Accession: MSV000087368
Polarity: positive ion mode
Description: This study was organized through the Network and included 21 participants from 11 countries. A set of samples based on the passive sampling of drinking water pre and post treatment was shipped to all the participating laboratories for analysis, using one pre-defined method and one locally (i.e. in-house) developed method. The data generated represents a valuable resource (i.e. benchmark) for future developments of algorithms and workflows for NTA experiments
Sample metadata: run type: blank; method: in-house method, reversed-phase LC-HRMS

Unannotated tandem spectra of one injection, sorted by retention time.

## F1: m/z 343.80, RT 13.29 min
75.0245 / 999; 76.0248 / 38; 76.0297 / 22; 117.0708 / 165; 230.2063 / 26; 230.2106 / 37; 242.2263 / 75; 242.2307 / 81; 286.2169 / 485; 287.2177 / 137; 287.2224 / 146; 288.2202 / 37; 328.2630 / 28; 328.2706 / 25

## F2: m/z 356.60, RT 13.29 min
74.0394 / 119; 74.0454 / 110; 75.0245 / 999; 76.0248 / 74; 117.0708 / 303; 118.0282 / 428; 200.1962 / 104; 256.2068 / 989; 257.2079 / 223; 274.2180 / 332; 275.2187 / 90; 286.2217 / 668; 300.2005 / 104; 328.2706 / 119; 352.2856 / 223

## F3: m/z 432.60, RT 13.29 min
73.0644 / 838; 75.0257 / 365; 89.0577 / 169; 117.0708 / 322; 126.9277 / 169; 133.0122 / 269; 133.0854 / 185; 145.1239 / 336; 149.0275 / 157; 149.0412 / 999; 150.0434 / 202; 153.0055 / 185; 159.9839 / 151; 286.2145 / 236; 328.2630 / 252; 358.1448 / 380; 359.1545 / 151; 360.2379 / 565; 361.2426 / 202; 364.1869 / 306; 365.1916 / 135; 368.2655 / 151

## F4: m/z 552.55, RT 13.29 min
75.0245 / 253; 117.0723 / 374; 117.0800 / 81; 248.0233 / 70; 262.0398 / 62; 286.2193 / 999; 287.2201 / 218; 328.2655 / 318; 329.2655 / 105; 346.2726 / 417; 347.2839 / 97; 358.1474 / 187; 359.1545 / 62; 368.2574 / 134; 369.2650 / 53; 399.1385 / 75; 399.1526 / 92; 403.1360 / 62; 436.1715 / 135; 437.1678 / 62; 438.1711 / 149; 440.1605 / 79

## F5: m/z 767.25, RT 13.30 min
75.0245 / 36; 117.0723 / 116; 285.0440 / 24; 286.2169 / 104; 287.2249 / 22; 328.2655 / 999; 329.2655 / 185; 330.2722 / 42; 336.0599 / 26; 338.0513 / 55; 340.0486 / 40; 346.2752 / 139; 347.2760 / 44; 352.2882 / 38; 368.2574 / 132; 369.2623 / 30; 391.0500 / 21; 446.0513 / 26

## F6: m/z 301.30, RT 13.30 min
71.0842 / 32; 74.0411 / 34; 75.0262 / 924; 76.0253 / 52; 77.0222 / 36; 88.0587 / 35; 117.0713 / 57; 118.0317 / 24; 242.2332 / 167; 243.2331 / 28; 256.2070 / 36; 258.1864 / 67; 286.2195 / 999; 287.2203 / 410; 287.2394 / 75; 288.2108 / 59; 288.2204 / 72

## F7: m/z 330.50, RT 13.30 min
75.0250 / 999; 76.0253 / 176; 77.0222 / 85; 117.0713 / 220; 118.0746 / 31; 242.2310 / 139; 243.2331 / 25; 286.2171 / 314; 287.2203 / 226; 288.2156 / 42; 328.2657 / 78

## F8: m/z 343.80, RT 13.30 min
75.0250 / 999; 76.0253 / 30; 117.0728 / 149; 230.2110 / 33; 242.2310 / 65; 286.2171 / 450; 287.2203 / 330; 288.2108 / 30; 288.2156 / 30; 288.2228 / 34; 288.2299 / 21; 328.2631 / 29; 328.2682 / 38

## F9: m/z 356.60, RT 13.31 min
74.0398 / 98; 75.0262 / 742; 117.0728 / 253; 118.0317 / 324; 119.0330 / 54; 200.1985 / 77; 200.2065 / 109; 254.8677 / 67; 256.1799 / 68; 256.2070 / 999; 257.2059 / 142; 257.2173 / 142; 258.2159 / 66; 274.2206 / 257; 275.2189 / 66; 286.2148 / 291; 300.1885 / 54; 318.2159 / 44; 352.2830 / 212; 353.2897 / 77

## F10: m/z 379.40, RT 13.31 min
73.0455 / 202; 75.0250 / 638; 117.0728 / 299; 118.0286 / 194; 256.2093 / 492; 256.2251 / 87; 257.2127 / 125; 266.9975 / 302; 267.9987 / 99; 274.2159 / 205; 286.2148 / 573; 287.2155 / 150; 300.1983 / 93; 318.2058 / 87; 328.2605 / 292; 329.2708 / 87; 352.2909 / 87; 355.0710 / 130; 356.0684 / 80; 368.2602 / 999; 369.2596 / 341; 370.2578 / 100

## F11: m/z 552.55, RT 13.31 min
75.0250 / 245; 117.0713 / 345; 118.0746 / 66; 248.0302 / 59; 262.0378 / 71; 286.2195 / 999; 287.2203 / 200; 288.2084 / 72; 328.2657 / 407; 329.2580 / 101; 329.2708 / 94; 346.2726 / 393; 347.2708 / 144; 358.1475 / 250; 359.1412 / 75; 368.2602 / 152; 399.1526 / 110; 436.1684 / 140; 436.1832 / 104; 437.1647 / 63; 438.1739 / 152; 440.1662 / 59

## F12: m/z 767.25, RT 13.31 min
75.0250 / 30; 117.0713 / 159; 184.0680 / 20; 286.2195 / 101; 287.2179 / 24; 328.2631 / 999; 329.2682 / 199; 330.2646 / 47; 338.0488 / 36; 340.0461 / 31; 346.2779 / 129; 347.2813 / 31; 352.2830 / 42; 368.2574 / 152; 369.2542 / 31; 518.2592 / 26; 520.2552 / 22; 745.4567 / 22
